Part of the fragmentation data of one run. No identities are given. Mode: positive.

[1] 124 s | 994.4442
377.0898:17 433.1534:58 489.2158:100 506.2406:41 865.2975:23 921.3553:11 977.4180:23 994.4502:62

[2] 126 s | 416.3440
59.0623:46 119.0864:4 120.0900:3 295.1974:4 296.1974:9 297.2754:2 399.2360:3 399.2565:9 399.3330:2 416.3471:100

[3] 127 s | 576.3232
88.1137:24 119.0861:22 133.0647:5 263.1267:9 307.1183:3 397.2010:10 411.1789:5 531.2728:57 576.3242:100

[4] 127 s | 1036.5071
397.2001:7 531.2720:100 548.2990:44 1036.5077:36

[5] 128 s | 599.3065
69.0467:7 111.0910:13 119.0857:11 133.0632:4 219.1730:5 263.1275:3 397.2014:9 411.1823:3 511.1947:3 531.2737:45 539.2781:4 581.4268:2 582.2434:10 582.3956:2 599.3084:100

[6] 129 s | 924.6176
195.1218:26 377.3256:57 394.3520:100 531.2718:5 924.6211:17

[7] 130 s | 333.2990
89.0614:43 121.0992:16 133.0870:68 151.0979:100 277.1878:25 291.2661:13 298.1131:26 303.2464:6 316.2030:26 316.2181:7

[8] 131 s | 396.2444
295.1941:100 355.2160:16 379.3321:6

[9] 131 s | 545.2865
59.0643:8 91.0548:1 119.0871:1 135.0806:1 232.2027:1 235.1098:1 247.2010:1 281.0644:1 295.1935:2 300.2890:3 428.3797:1 444.1120:5 483.1519:2 485.2345:5 485.2731:3 485.3214:1 487.2310:6 501.2025:1 504.1755:2 528.3385:7 528.3643:1 528.4106:1 545.2917:100

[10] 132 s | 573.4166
317.1826:6 453.1846:37 513.2006:4 513.2417:3 532.1655:6 573.4158:100

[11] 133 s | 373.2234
235.1444:7 295.1955:100 332.2718:6 338.2784:5 355.2138:25 355.3008:6 356.1151:6 356.2931:7

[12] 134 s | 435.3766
59.0643:21 102.1274:2 117.0117:4 127.0861:2 147.0214:3 165.0312:7 183.0401:21 229.0004:24 267.0270:2 279.2231:2 281.1166:2 291.1578:2 319.2245:2 334.1624:4 334.2876:2 335.1764:2 347.2858:2 352.1923:7 352.2271:4 353.1568:2 375.1869:4 377.2012:31 379.1018:7 379.1292:2 382.3119:2 394.1333:5 394.1814:7 399.3303:6 400.2837:4 400.3232:5 400.3444:2 417.3062:4 418.2164:3 418.3160:4 418.3386:19 435.3777:100

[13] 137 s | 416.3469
59.0636:48 119.0851:4 120.0907:3 295.1931:5 296.1986:13 343.1321:4 356.2155:5 399.1927:5 399.2532:4 399.3414:3 416.3487:100

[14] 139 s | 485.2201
57.0746:2 132.1354:2 147.0231:2 185.1320:3 187.0326:3 215.1372:4 223.0481:9 241.1954:3 241.2328:5 271.2090:7 279.1145:11 324.3268:6 334.1470:2 335.1775:3 361.0891:2 373.0883:6 373.1035:2 427.3959:2 427.4076:2 429.1552:36 485.2192:100

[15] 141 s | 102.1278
58.0691:10 60.0484:87 60.0845:16 74.0990:8 102.1295:100

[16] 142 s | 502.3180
88.0781:4 88.1136:33 215.1421:5 223.0520:9 415.2218:6 429.1568:20 485.2199:75 485.3510:7 500.7153:4 500.7581:5 502.3143:100

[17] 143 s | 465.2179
119.0836:6 197.0719:6 220.1226:33 223.1468:13 225.0676:7 235.1466:100 237.1624:16 281.1093:8 299.1168:4 313.1371:9 331.1451:73 465.2181:20

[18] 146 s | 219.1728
54.9895:5 98.9751:100 158.9959:17 159.0348:25 187.1108:7 202.0814:4 203.1419:17 219.1742:85

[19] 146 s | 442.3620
59.0635:30 88.1129:8 119.0838:1 321.2010:4 322.2139:16 327.2883:5 355.3342:3 382.2377:3 382.2735:2 383.3154:2 407.2530:4 425.2750:1 442.3646:100

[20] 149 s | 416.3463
59.0637:43 59.0877:2 88.1136:3 119.0863:8 120.0879:3 120.0920:3 295.1943:5 299.1621:3 315.2377:4 343.1453:2 399.2552:17 399.3365:9 416.3449:100

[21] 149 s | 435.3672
59.0634:7 89.0616:14 127.0861:4 133.0814:27 177.1130:14 229.0047:19 239.1487:100 375.2130:24 375.2431:34 379.0901:21 391.2583:11 417.3310:26 418.2686:37

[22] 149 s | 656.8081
525.1788:6 526.1838:4 527.1890:7 581.2428:33 582.2442:10 583.2479:36 584.2548:7 637.3032:100 638.3038:6 639.3101:95 640.3120:21 648.2940:4 654.3281:15 656.8068:42

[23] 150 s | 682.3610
525.1755:2 581.2389:10 637.3032:22 682.3618:100

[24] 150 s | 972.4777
581.2422:16 637.3027:100 638.3105:7 654.3292:44 972.4766:32

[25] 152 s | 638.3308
337.0242:8 393.0864:6 394.0903:6 470.1195:5 525.1780:8 526.1839:28 581.2430:18 582.2447:100 621.3103:10

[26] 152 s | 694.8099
59.0631:39 525.1703:5 579.5368:46 581.2424:30 637.3038:75 638.2934:4 654.3428:9 656.2812:43 656.7766:3 686.2939:45 693.1392:3 694.8034:100

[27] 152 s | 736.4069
83.0866:1 100.1132:11 637.2986:2 656.2979:1 736.4095:100

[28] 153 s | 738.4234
101.1077:1 102.0917:4 102.1288:20 525.1862:2 581.2416:10 637.3049:31 738.4152:100

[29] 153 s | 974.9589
581.2441:12 637.3048:100 638.3096:17 639.3129:9 654.3332:23 659.2869:67 966.4442:5 974.9581:85

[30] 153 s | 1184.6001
397.2010:6 531.2742:100 548.3010:15 637.3066:5 1184.5981:41

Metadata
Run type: pooled QC
Dataset: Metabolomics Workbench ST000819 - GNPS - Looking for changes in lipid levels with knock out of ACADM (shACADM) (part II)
